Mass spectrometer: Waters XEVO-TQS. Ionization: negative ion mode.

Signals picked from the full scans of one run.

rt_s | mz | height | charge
428 | 272.659 | 4.8e6 | -
428 | 119.201 | 4.4e6 | -
428 | 118.753 | 4.3e6 | -
428 | 257.679 | 4.3e6 | -
428 | 272.595 | 4.3e6 | -
428 | 273.171 | 4.2e6 | -
428 | 118.689 | 4.2e6 | -
428 | 272.467 | 3.6e6 | -
428 | 257.551 | 3.5e6 | -
428 | 118.817 | 3.5e6 | -
428 | 257.615 | 3.5e6 | -
428 | 73.936 | 3.4e6 | -
428 | 72.399 | 3.1e6 | -
428 | 256.334 | 3.0e6 | -
428 | 391.153 | 2.8e6 | -
428 | 391.281 | 2.7e6 | -
428 | 118.561 | 2.7e6 | -
428 | 258.319 | 2.4e6 | -
428 | 258.959 | 2.0e6 | -
428 | 258.383 | 1.8e6 | -
428 | 278.933 | 1.7e6 | -
428 | 278.677 | 1.6e6 | -
428 | 258.447 | 1.6e6 | -
428 | 214.722 | 1.3e6 | -
431 | 73.808 | 2.9e6 | -
431 | 258.639 | 1.9e6 | -
431 | 272.339 | 1.4e6 | -
431 | 294.681 | 1.3e6 | -
431 | 498.759 | 1.3e6 | -
431 | 216.386 | 1.1e6 | -
433 | 118.945 | 3.8e6 | -
433 | 272.403 | 2.5e6 | -
433 | 190.842 | 1.7e6 | -
433 | 99.866 | 1.7e6 | -
433 | 201.854 | 8.8e5 | -
436 | 256.398 | 8.1e6 | -
436 | 99.354 | 7.7e6 | -
436 | 118.881 | 5.0e6 | -
436 | 273.235 | 4.5e6 | -
436 | 119.009 | 4.2e6 | -
436 | 272.851 | 4.2e6 | -
436 | 390.897 | 3.8e6 | -
436 | 118.433 | 3.6e6 | -
436 | 119.265 | 3.3e6 | -
436 | 390.449 | 3.2e6 | -
436 | 74.128 | 3.2e6 | -
436 | 74.192 | 3.0e6 | -
436 | 74.320 | 2.8e6 | -
436 | 73.616 | 2.6e6 | -
436 | 74.064 | 2.6e6 | -
436 | 74.256 | 2.5e6 | -
436 | 73.872 | 2.5e6 | -
436 | 273.363 | 2.5e6 | -
436 | 285.655 | 2.1e6 | -
436 | 118.497 | 1.8e6 | -
436 | 191.098 | 1.8e6 | -
436 | 73.552 | 1.7e6 | -
436 | 199.165 | 1.6e6 | -
436 | 190.586 | 1.5e6 | -
436 | 103.003 | 1.4e6 | -
439 | 98.458 | 7.2e6 | -
439 | 272.979 | 6.7e6 | -
439 | 272.915 | 6.6e6 | -
439 | 272.787 | 6.2e6 | -
439 | 73.424 | 4.5e6 | -
439 | 118.625 | 3.2e6 | -
439 | 73.744 | 3.0e6 | -
439 | 215.106 | 2.7e6 | -
439 | 99.418 | 1.9e6 | -
439 | 294.809 | 1.8e6 | -
439 | 100.058 | 1.2e6 | -
439 | 173.300 | 9.9e5 | -
439 | 215.234 | 9.5e5 | -
441 | 282.966 | 3.9e6 | -
441 | 284.438 | 1.5e6 | -
441 | 214.658 | 1.4e6 | -
441 | 198.973 | 9.0e5 | -
444 | 146.347 | 1.0e7 | -
444 | 218.179 | 8.0e6 | -
444 | 217.667 | 7.8e6 | -
444 | 146.411 | 7.5e6 | -
444 | 145.515 | 6.9e6 | -
444 | 217.859 | 6.4e6 | -
444 | 164.658 | 5.8e6 | -
444 | 145.451 | 5.7e6 | -
444 | 283.030 | 4.6e6 | -
444 | 127.909 | 4.4e6 | -
444 | 282.902 | 4.2e6 | -
444 | 251.021 | 4.0e6 | -
444 | 127.973 | 3.7e6 | -
444 | 128.165 | 3.5e6 | -
444 | 190.970 | 3.1e6 | -
444 | 128.037 | 2.9e6 | -
444 | 127.652 | 2.8e6 | -
444 | 128.229 | 2.7e6 | -
444 | 128.101 | 2.5e6 | -
444 | 127.717 | 2.4e6 | -
444 | 251.277 | 2.4e6 | -
444 | 128.357 | 2.3e6 | -
444 | 250.573 | 1.9e6 | -
444 | 191.162 | 1.7e6 | -
444 | 215.042 | 1.6e6 | -
446 | 128.997 | 1.0e7 | -
446 | 128.741 | 9.9e6 | -
446 | 128.805 | 9.8e6 | -
446 | 128.613 | 9.2e6 | -
446 | 128.933 | 9.1e6 | -
446 | 128.677 | 8.6e6 | -
446 | 147.436 | 5.7e6 | -
446 | 129.317 | 4.6e6 | -
446 | 165.298 | 4.2e6 | -
446 | 283.542 | 3.5e6 | -
446 | 148.972 | 3.4e6 | -
446 | 149.228 | 3.2e6 | -
446 | 148.716 | 3.0e6 | -
446 | 149.100 | 2.8e6 | -
446 | 201.150 | 2.1e6 | -
446 | 250.765 | 1.7e6 | -
446 | 256.206 | 1.4e6 | -
446 | 214.978 | 1.1e6 | -
449 | 178.614 | 3.7e6 | -
449 | 165.362 | 3.2e6 | -
449 | 255.502 | 3.0e6 | -
449 | 200.958 | 2.1e6 | -
449 | 282.646 | 2.0e6 | -
449 | 200.701 | 1.9e6 | -
449 | 150.893 | 1.5e6 | -
452 | 165.170 | 6.7e6 | -
452 | 165.042 | 6.5e6 | -
452 | 178.998 | 3.2e6 | -
452 | 62.155 | 3.2e6 | -
452 | 164.401 | 2.4e6 | -
452 | 200.765 | 2.0e6 | -
452 | 140.713 | 1.7e6 | -
452 | 194.940 | 1.4e6 | -
452 | 201.342 | 1.3e6 | -
452 | 140.777 | 1.2e6 | -
454 | 120.994 | 3.1e6 | -
454 | 120.674 | 2.5e6 | -
454 | 141.225 | 2.5e6 | -
454 | 449.981 | 2.2e6 | -
454 | 449.917 | 1.8e6 | -
454 | 450.109 | 1.7e6 | -
454 | 150.637 | 1.4e6 | -
454 | 150.957 | 1.4e6 | -
454 | 120.482 | 1.3e6 | -
454 | 140.649 | 1.2e6 | -
457 | 164.850 | 6.2e6 | -
457 | 115.040 | 5.1e6 | -
457 | 62.027 | 3.7e6 | -
457 | 114.656 | 3.6e6 | -
457 | 61.771 | 3.3e6 | -
457 | 200.894 | 2.3e6 | -
457 | 449.853 | 2.3e6 | -
457 | 141.097 | 2.1e6 | -
457 | 120.546 | 2.0e6 | -
457 | 201.086 | 2.0e6 | -
457 | 121.314 | 1.8e6 | -
457 | 135.079 | 1.2e6 | -
460 | 114.784 | 4.7e6 | -
460 | 115.168 | 4.0e6 | -
460 | 164.529 | 3.8e6 | -
460 | 61.707 | 3.7e6 | -
460 | 61.963 | 3.6e6 | -
460 | 120.610 | 2.8e6 | -
460 | 121.250 | 2.7e6 | -
460 | 61.515 | 2.3e6 | -
460 | 62.219 | 2.2e6 | -
460 | 450.237 | 1.9e6 | -
460 | 154.990 | 1.6e6 | -
460 | 450.430 | 1.5e6 | -
460 | 134.887 | 1.2e6 | -
460 | 178.550 | 1.2e6 | -
460 | 133.863 | 9.6e5 | -
460 | 478.083 | 9.5e5 | -
462 | 132.582 | 9.9e6 | -
462 | 133.351 | 6.1e6 | -
462 | 61.835 | 3.5e6 | -
462 | 140.969 | 3.2e6 | -
462 | 62.283 | 2.5e6 | -
462 | 140.841 | 2.1e6 | -
462 | 132.390 | 2.0e6 | -
462 | 151.149 | 1.4e6 | -
462 | 94.424 | 1.1e6 | -
465 | 132.518 | 8.3e6 | -
465 | 164.978 | 7.6e6 | -
465 | 132.454 | 6.2e6 | -
465 | 217.219 | 6.1e6 | -
465 | 164.722 | 5.9e6 | -
465 | 164.593 | 5.2e6 | -
465 | 120.866 | 3.5e6 | -
465 | 120.802 | 3.2e6 | -
465 | 179.382 | 2.4e6 | -
465 | 61.579 | 2.2e6 | -
465 | 200.829 | 2.1e6 | -
465 | 478.211 | 2.1e6 | -
465 | 154.926 | 2.0e6 | -
465 | 137.000 | 1.4e6 | -
465 | 154.862 | 1.2e6 | -
468 | 164.914 | 8.4e6 | -
